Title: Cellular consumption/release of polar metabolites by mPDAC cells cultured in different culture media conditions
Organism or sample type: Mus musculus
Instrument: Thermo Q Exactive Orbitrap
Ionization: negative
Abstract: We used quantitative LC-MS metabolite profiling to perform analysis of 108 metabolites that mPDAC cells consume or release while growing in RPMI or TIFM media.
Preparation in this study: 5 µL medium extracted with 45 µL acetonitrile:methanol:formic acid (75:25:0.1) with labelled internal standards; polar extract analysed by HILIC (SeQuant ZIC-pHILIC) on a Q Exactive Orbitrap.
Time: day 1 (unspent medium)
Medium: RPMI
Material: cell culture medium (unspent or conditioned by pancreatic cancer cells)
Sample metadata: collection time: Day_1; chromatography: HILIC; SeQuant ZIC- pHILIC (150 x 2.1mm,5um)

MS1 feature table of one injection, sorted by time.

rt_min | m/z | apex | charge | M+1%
8.76 | 360.891 | 1.9e4 | - | -
8.78 | 370.872 | 7.9e4 | - | -
8.78 | 212.052 | 5.9e4 | - | -
8.78 | 173.083 | 4.4e4 | - | -
8.78 | 194.941 | 4.3e4 | - | -
8.78 | 187.093 | 3.7e4 | - | -
8.78 | 167.853 | 3.7e4 | - | -
8.78 | 398.876 | 3.4e4 | - | -
8.78 | 169.851 | 3.4e4 | - | -
8.78 | 293.893 | 2.4e4 | - | -
8.78 | 133.925 | 2.3e4 | - | -
8.78 | 389.986 | 2.2e4 | - | -
8.78 | 272.924 | 2.0e4 | - | -
8.78 | 292.202 | 2.0e4 | - | -
8.78 | 380.866 | 1.9e4 | - | -
8.80 | 122.968 | 8.9e4 | - | -
8.80 | 105.001 | 8.1e4 | - | -
8.80 | 260.982 | 7.7e4 | - | -
8.80 | 167.022 | 5.3e4 | - | -
8.80 | 172.953 | 3.8e4 | - | -
8.80 | 115.004 | 2.8e4 | - | -
8.80 | 376.894 | 1.9e4 | - | -
8.80 | 458.843 | 1.8e4 | - | -
8.82 | 238.004 | 2.1e5 | - | -
8.82 | 258.984 | 8.1e4 | - | -
8.82 | 94.979 | 8.0e4 | - | -
8.82 | 166.959 | 6.8e4 | - | -
8.82 | 216.020 | 6.3e4 | - | -
8.82 | 233.108 | 5.9e4 | - | -
8.82 | 162.961 | 4.8e4 | - | -
8.82 | 320.898 | 3.7e4 | - | -
8.82 | 206.952 | 3.0e4 | - | -
8.82 | 260.732 | 2.1e4 | - | -
8.82 | 269.018 | 2.1e4 | - | -
8.84 | 236.006 | 2.0e5 | - | -
8.84 | 294.906 | 3.3e4 | - | -
8.84 | 420.858 | 2.0e4 | - | -
8.86 | 94.978 | 9.7e4 | - | -
8.86 | 408.842 | 8.2e4 | 1 | 26
8.86 | 298.916 | 7.8e4 | - | -
8.86 | 84.007 | 2.0e4 | - | -
8.88 | 214.785 | 5.4e4 | - | -
8.88 | 216.782 | 4.9e4 | - | -
8.88 | 178.817 | 3.6e4 | - | -
8.88 | 176.819 | 2.8e4 | - | -
8.88 | 218.780 | 2.5e4 | - | -
8.88 | 103.016 | 1.9e4 | - | -
8.90 | 410.840 | 9.9e4 | - | -
8.90 | 223.070 | 2.7e4 | - | -
8.90 | 180.814 | 2.4e4 | - | -
8.92 | 251.065 | 9.9e4 | - | -
8.92 | 312.853 | 7.1e4 | - | -
8.92 | 334.859 | 6.4e4 | - | -
8.92 | 180.928 | 4.1e4 | - | -
8.92 | 140.935 | 2.6e4 | - | -
8.92 | 188.455 | 2.1e4 | - | -
8.94 | 168.838 | 8.9e4 | - | -
8.94 | 314.851 | 7.2e4 | - | -
8.94 | 442.870 | 3.9e4 | - | -
8.94 | 87.009 | 3.9e4 | - | -
8.94 | 115.004 | 3.2e4 | - | -
8.96 | 174.908 | 1.8e5 | - | -
8.96 | 176.906 | 1.5e5 | - | -
8.96 | 269.903 | 6.3e4 | - | -
8.96 | 159.846 | 6.0e4 | - | -
8.96 | 638.153 | 5.6e4 | - | -
8.96 | 85.030 | 4.3e4 | - | -
8.96 | 149.046 | 2.8e4 | - | -
8.96 | 291.907 | 2.1e4 | - | -
8.96 | 198.894 | 1.8e4 | - | -
8.98 | 289.911 | 2.1e5 | - | -
8.98 | 208.928 | 1.8e5 | - | -
8.98 | 198.081 | 1.7e5 | - | -
8.98 | 170.835 | 1.4e5 | - | -
8.98 | 169.835 | 1.2e5 | - | -
8.98 | 685.195 | 8.5e4 | - | -
8.98 | 161.843 | 8.1e4 | - | -
8.98 | 346.881 | 8.0e4 | - | -
8.98 | 166.837 | 6.6e4 | - | -
8.98 | 234.058 | 5.4e4 | - | -
9.00 | 270.900 | 1.8e5 | - | -
9.00 | 162.844 | 1.4e5 | - | -
9.00 | 164.841 | 1.2e5 | - | -
9.00 | 172.832 | 7.5e4 | - | -
9.00 | 219.047 | 7.0e4 | - | -
9.00 | 138.876 | 6.6e4 | - | -
9.00 | 136.937 | 4.4e4 | - | -
9.00 | 191.053 | 4.0e4 | - | -
9.00 | 117.436 | 3.1e4 | - | -
9.00 | 109.794 | 2.7e4 | - | -
9.00 | 137.967 | 2.6e4 | - | -
9.02 | 217.050 | 1.8e5 | - | -
9.02 | 290.908 | 1.7e5 | - | -
9.02 | 273.103 | 1.3e5 | - | -
9.02 | 131.958 | 1.0e5 | - | -
9.02 | 252.069 | 9.0e4 | - | -
9.02 | 171.833 | 8.3e4 | - | -
9.02 | 275.100 | 5.9e4 | - | -
9.02 | 329.155 | 5.6e4 | - | -
9.02 | 553.873 | 5.3e4 | - | -
9.02 | 119.947 | 4.6e4 | - | -
9.02 | 136.878 | 3.9e4 | - | -
9.02 | 133.955 | 3.9e4 | - | -
9.04 | 414.879 | 7.3e4 | - | -
9.04 | 259.057 | 6.9e4 | - | -
9.04 | 159.479 | 6.7e4 | - | -
9.04 | 113.226 | 4.9e4 | - | -
9.04 | 85.187 | 4.6e4 | - | -
9.04 | 138.008 | 4.1e4 | - | -
9.04 | 340.998 | 4.0e4 | - | -
9.04 | 171.068 | 3.5e4 | - | -
9.04 | 367.889 | 3.4e4 | - | -
9.06 | 96.956 | 1.8e5 | - | -
9.06 | 434.896 | 9.0e4 | 1 | 39
9.06 | 98.982 | 8.9e4 | - | -
9.06 | 389.892 | 6.7e4 | - | -
9.06 | 662.406 | 6.4e4 | - | -
9.06 | 168.752 | 5.8e4 | - | -
9.06 | 335.057 | 5.7e4 | - | -
9.06 | 224.293 | 4.9e4 | - | -
9.06 | 271.396 | 4.4e4 | - | -
9.06 | 433.899 | 4.3e4 | - | -
9.06 | 285.048 | 4.0e4 | - | -
9.06 | 157.038 | 3.9e4 | - | -
9.08 | 134.866 | 2.1e5 | - | -
9.08 | 390.889 | 1.6e5 | - | -
9.08 | 150.888 | 1.5e5 | - | -
9.08 | 234.933 | 1.2e5 | - | -
9.08 | 270.800 | 1.1e5 | - | -
9.08 | 392.885 | 1.1e5 | - | -
9.08 | 98.953 | 9.3e4 | - | -
9.08 | 335.905 | 8.0e4 | - | -
9.08 | 257.926 | 7.1e4 | - | -
9.08 | 113.000 | 7.1e4 | - | -
9.08 | 440.875 | 7.0e4 | - | -
9.08 | 436.948 | 5.2e4 | - | -
9.08 | 84.870 | 2.9e4 | - | -
9.10 | 210.844 | 1.5e5 | - | -
9.10 | 132.887 | 1.3e5 | - | -
9.10 | 74.941 | 1.2e5 | - | -
9.10 | 162.840 | 1.2e5 | - | -
9.10 | 208.847 | 9.5e4 | - | -
9.10 | 316.083 | 9.3e4 | - | -
9.10 | 88.005 | 8.6e4 | - | -
9.10 | 132.901 | 8.4e4 | - | -
9.10 | 145.052 | 8.4e4 | - | -
9.10 | 251.947 | 8.4e4 | - | -
9.10 | 154.882 | 7.8e4 | - | -
9.10 | 253.943 | 7.5e4 | - | -
9.10 | 391.889 | 7.2e4 | - | -
9.10 | 380.908 | 6.0e4 | - | -
9.10 | 458.886 | 5.9e4 | - | -
9.10 | 316.904 | 5.8e4 | - | -
9.10 | 159.597 | 5.5e4 | - | -
9.10 | 586.759 | 5.4e4 | - | -
9.10 | 192.244 | 5.2e4 | - | -
9.10 | 107.594 | 5.0e4 | - | -
9.10 | 89.206 | 4.4e4 | - | -
9.10 | 201.636 | 3.8e4 | - | -
9.12 | 268.803 | 1.9e5 | - | -
9.12 | 254.940 | 1.8e5 | - | -
9.12 | 121.034 | 1.3e5 | - | -
9.12 | 136.864 | 1.3e5 | - | -
9.12 | 246.059 | 1.1e5 | - | -
9.12 | 74.962 | 1.0e5 | - | -
9.12 | 197.959 | 9.7e4 | - | -
9.12 | 115.004 | 8.0e4 | - | -
9.12 | 266.806 | 7.9e4 | - | -
9.12 | 423.938 | 7.6e4 | - | -
9.12 | 463.502 | 5.8e4 | - | -
9.12 | 301.904 | 5.1e4 | - | -
9.12 | 149.316 | 5.0e4 | - | -
9.12 | 173.091 | 4.7e4 | - | -
9.12 | 99.418 | 4.6e4 | - | -
9.12 | 115.603 | 4.0e4 | - | -
9.12 | 76.959 | 3.8e4 | - | -
9.12 | 71.795 | 3.3e4 | - | -
9.14 | 70.947 | 2.2e5 | - | -
9.14 | 98.963 | 1.6e5 | - | -
9.14 | 464.089 | 8.1e4 | - | -
9.14 | 174.966 | 5.9e4 | - | -
9.14 | 184.704 | 5.9e4 | - | -
9.14 | 216.295 | 5.8e4 | - | -
9.14 | 275.937 | 5.8e4 | - | -
9.14 | 260.967 | 5.5e4 | - | -
9.14 | 245.159 | 5.3e4 | - | -
9.14 | 80.975 | 5.3e4 | - | -
9.14 | 85.178 | 5.1e4 | - | -
9.14 | 96.133 | 4.9e4 | - | -
9.14 | 152.873 | 4.9e4 | - | -
9.14 | 85.160 | 4.4e4 | - | -
9.14 | 164.985 | 4.3e4 | - | -
9.14 | 193.543 | 3.6e4 | - | -
9.14 | 75.477 | 3.5e4 | - | -
9.14 | 72.690 | 3.3e4 | - | -
9.16 | 119.987 | 1.8e5 | - | -
9.16 | 638.159 | 1.5e5 | - | -
9.16 | 294.402 | 7.1e4 | - | -
9.16 | 188.417 | 6.1e4 | - | -
9.16 | 464.072 | 5.8e4 | - | -
